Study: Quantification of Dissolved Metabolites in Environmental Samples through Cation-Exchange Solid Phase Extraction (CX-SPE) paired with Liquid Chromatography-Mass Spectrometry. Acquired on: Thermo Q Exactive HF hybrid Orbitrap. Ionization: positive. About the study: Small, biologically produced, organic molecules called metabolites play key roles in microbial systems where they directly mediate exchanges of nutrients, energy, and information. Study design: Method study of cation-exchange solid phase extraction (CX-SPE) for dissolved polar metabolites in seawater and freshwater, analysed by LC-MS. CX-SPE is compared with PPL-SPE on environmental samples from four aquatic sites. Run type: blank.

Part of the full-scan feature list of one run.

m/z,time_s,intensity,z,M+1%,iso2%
123.056,161,3.5e4,-,-,-
311.077,161,2.3e4,-,-,-
167.154,161,2.2e4,-,-,-
188.001,162,6.9e4,-,-,-
345.181,162,3.0e4,-,-,-
139.098,162,2.5e4,-,-,-
125.060,162,2.4e4,-,-,-
310.046,163,9.5e4,-,-,-
286.118,163,2.7e4,-,-,-
84.045,163,2.5e4,-,-,-
281.186,163,2.2e4,-,-,-
78.956,165,2.5e4,-,-,-
143.154,165,2.5e4,-,-,-
680.480,165,2.4e4,-,-,-
398.126,165,2.3e4,-,-,-
111.081,165,2.2e4,-,-,-
144.081,165,2.1e4,-,-,-
117.103,166,2.7e4,-,-,-
163.087,166,1.9e4,-,-,-
391.190,167,2.6e4,-,-,-
358.163,167,2.5e4,-,-,-
167.093,167,2.5e4,-,-,-
101.108,167,2.4e4,-,-,-
114.067,167,2.3e4,-,-,-
280.170,167,2.2e4,-,-,-
115.051,167,2.1e4,-,-,-
722.510,169,3.8e4,-,-,-
229.199,169,2.8e4,-,-,-
475.298,169,2.4e4,-,-,-
67.030,169,2.1e4,-,-,-
132.056,169,1.9e4,-,-,-
190.108,170,1.4e5,-,-,-
209.013,170,1.7e4,-,-,-
162.103,171,3.1e4,-,-,-
294.952,171,3.0e4,-,-,-
255.207,171,2.1e4,-,-,-
364.212,172,3.0e4,-,-,-
150.055,172,2.8e4,-,-,-
210.185,172,2.5e4,-,-,-
93.034,172,2.3e4,-,-,-
102.067,172,2.1e4,-,-,-
217.107,172,1.8e4,-,-,-
97.040,173,1.3e5,-,-,-
458.025,173,9.5e4,-,-,-
357.968,173,4.3e4,-,-,-
96.058,173,2.7e4,-,-,-
339.921,173,2.5e4,-,-,-
153.066,173,2.4e4,-,-,-
195.088,173,2.4e4,-,-,-
397.974,174,1.5e5,-,-,-
355.935,174,1.2e5,-,-,-
416.021,174,7.0e4,-,-,-
189.020,174,6.5e4,-,-,-
502.920,174,4.7e4,-,-,-
254.938,174,4.1e4,-,-,-
418.019,174,4.0e4,-,-,-
191.018,174,2.7e4,-,-,-
466.991,174,2.6e4,-,-,-
126.086,174,2.5e4,-,-,-
370.963,175,1.5e5,-,-,-
179.035,175,1.3e5,-,-,-
237.912,175,6.7e4,-,-,-
372.961,175,6.0e4,-,-,-
151.012,175,5.8e4,-,-,-
103.956,175,4.4e4,-,-,-
384.979,175,3.9e4,-,-,-
500.923,175,3.9e4,-,-,-
443.032,175,3.8e4,-,-,-
400.992,175,3.4e4,-,-,-
267.968,175,2.9e4,-,-,-
464.993,175,2.8e4,-,-,-
149.014,176,1.3e5,-,-,-
105.954,176,2.6e4,-,-,-
237.946,176,2.4e4,-,-,-
84.045,176,2.0e4,-,-,-
399.972,176,6.3e4,-,-,-
181.034,176,6.2e4,-,-,-
232.062,176,3.5e4,-,-,-
678.997,176,3.3e4,-,-,-
430.019,176,2.7e4,-,-,-
397.032,177,9.2e4,-,-,-
398.994,177,5.6e4,-,-,-
297.181,177,2.2e4,-,-,-
381.239,178,4.8e4,-,-,-
207.926,178,3.2e4,-,-,-
179.118,178,2.7e4,-,-,-
680.480,178,2.6e4,-,-,-
429.279,179,8.4e4,-,-,-
145.105,179,6.3e4,-,-,-
334.033,179,5.7e4,-,-,-
65.027,179,5.3e4,-,-,-
339.265,179,3.9e4,-,-,-
520.355,179,3.8e4,-,-,-
338.989,179,3.2e4,-,-,-
629.215,179,2.9e4,-,-,-
366.211,179,2.0e4,-,-,-
235.108,179,1.9e4,-,-,-
185.945,180,1.7e5,-,-,-
232.096,180,1.7e5,-,-,-
180.989,180,1.4e5,-,-,-
